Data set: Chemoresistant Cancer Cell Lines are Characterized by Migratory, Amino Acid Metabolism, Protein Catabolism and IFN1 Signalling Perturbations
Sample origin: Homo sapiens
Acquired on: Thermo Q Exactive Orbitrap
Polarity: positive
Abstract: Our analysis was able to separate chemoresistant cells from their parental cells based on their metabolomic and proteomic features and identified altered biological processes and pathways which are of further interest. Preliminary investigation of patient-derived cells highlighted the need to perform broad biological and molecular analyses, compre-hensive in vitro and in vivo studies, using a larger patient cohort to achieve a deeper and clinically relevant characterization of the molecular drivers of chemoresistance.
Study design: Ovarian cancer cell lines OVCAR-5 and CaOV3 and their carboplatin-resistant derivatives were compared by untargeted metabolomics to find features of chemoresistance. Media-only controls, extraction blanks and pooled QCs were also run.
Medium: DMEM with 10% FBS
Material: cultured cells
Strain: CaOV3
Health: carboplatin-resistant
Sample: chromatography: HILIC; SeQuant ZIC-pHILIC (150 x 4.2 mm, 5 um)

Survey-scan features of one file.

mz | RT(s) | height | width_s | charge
233.939 | 1761 | 1.3e6 | 9 | -
146.964 | 1762 | 2.7e6 | 11 | -
233.924 | 1762 | 1.4e6 | 5 | -
424.742 | 1763 | 1.3e6 | 64 | -
233.934 | 1763 | 1.1e6 | 9 | -
268.904 | 1764 | 1.1e6 | 7 | -
147.000 | 1765 | 3.8e6 | 18 | -
145.025 | 1773 | 2.3e6 | 7 | -
147.003 | 1777 | 2.5e6 | 9 | -
233.939 | 1778 | 1.3e6 | 97 | -
147.029 | 1779 | 1.4e6 | 30 | -
129.958 | 1784 | 9.8e5 | 29 | -
341.764 | 1786 | 8.9e5 | 17 | -
145.007 | 1787 | 1.2e6 | 6 | -
144.966 | 1789 | 4.3e6 | 10 | -
146.935 | 1795 | 1.2e6 | 29 | -
145.030 | 1796 | 2.5e6 | 25 | -
233.924 | 1799 | 1.2e6 | 13 | -
144.960 | 1800 | 3.3e6 | 5 | -
391.284 | 1800 | 9.0e5 | 7 | -
144.966 | 1801 | 4.1e6 | 5 | -
146.964 | 1801 | 1.8e6 | 5 | -
145.008 | 1801 | 1.4e6 | 7 | -
145.004 | 1808 | 3.9e6 | 5 | -
144.963 | 1808 | 3.6e6 | 7 | -
422.744 | 1819 | 1.4e6 | 62 | -
145.027 | 1820 | 2.4e6 | 54 | -
421.055 | 1821 | 1.0e6 | 45 | -
147.006 | 1822 | 9.9e5 | 13 | -
144.967 | 1824 | 2.9e6 | 7 | -
145.869 | 1825 | 1.1e6 | 5 | -
144.103 | 1825 | 1.0e6 | 15 | -
420.746 | 1830 | 9.1e5 | 5 | -
145.001 | 1831 | 3.6e6 | 13 | -
146.991 | 1835 | 3.9e6 | 71 | -
144.956 | 1835 | 1.1e6 | 12 | -
145.004 | 1838 | 4.0e6 | 8 | -
144.963 | 1838 | 3.9e6 | 26 | -
147.002 | 1838 | 1.9e6 | 17 | -
144.966 | 1839 | 2.8e6 | 7 | -
351.753 | 1841 | 1.2e6 | 5 | -
146.960 | 1845 | 1.8e6 | 15 | -
145.005 | 1848 | 2.1e6 | 11 | -
145.001 | 1850 | 3.4e6 | 17 | -
224.914 | 1851 | 8.9e5 | 18 | -
235.938 | 1853 | 8.7e5 | 7 | -
335.809 | 1856 | 8.9e5 | 19 | -
233.924 | 1859 | 8.9e5 | 5 | -
144.963 | 1864 | 3.7e6 | 7 | -
145.004 | 1864 | 2.8e6 | 9 | -
146.961 | 1864 | 1.7e6 | 5 | -
147.003 | 1864 | 1.2e6 | 9 | -
147.000 | 1871 | 1.7e6 | 15 | -
144.963 | 1884 | 1.7e6 | 15 | -
144.934 | 1889 | 1.4e6 | 15 | -
144.966 | 1891 | 2.5e6 | 13 | -
146.964 | 1891 | 1.1e6 | 12 | -
235.938 | 1892 | 9.0e5 | 11 | -
351.752 | 1895 | 1.1e6 | 13 | -
147.004 | 1902 | 1.1e6 | 11 | -
144.959 | 1904 | 1.4e6 | 11 | -
146.963 | 1906 | 1.1e6 | 6 | -
233.939 | 1911 | 9.4e5 | 19 | -
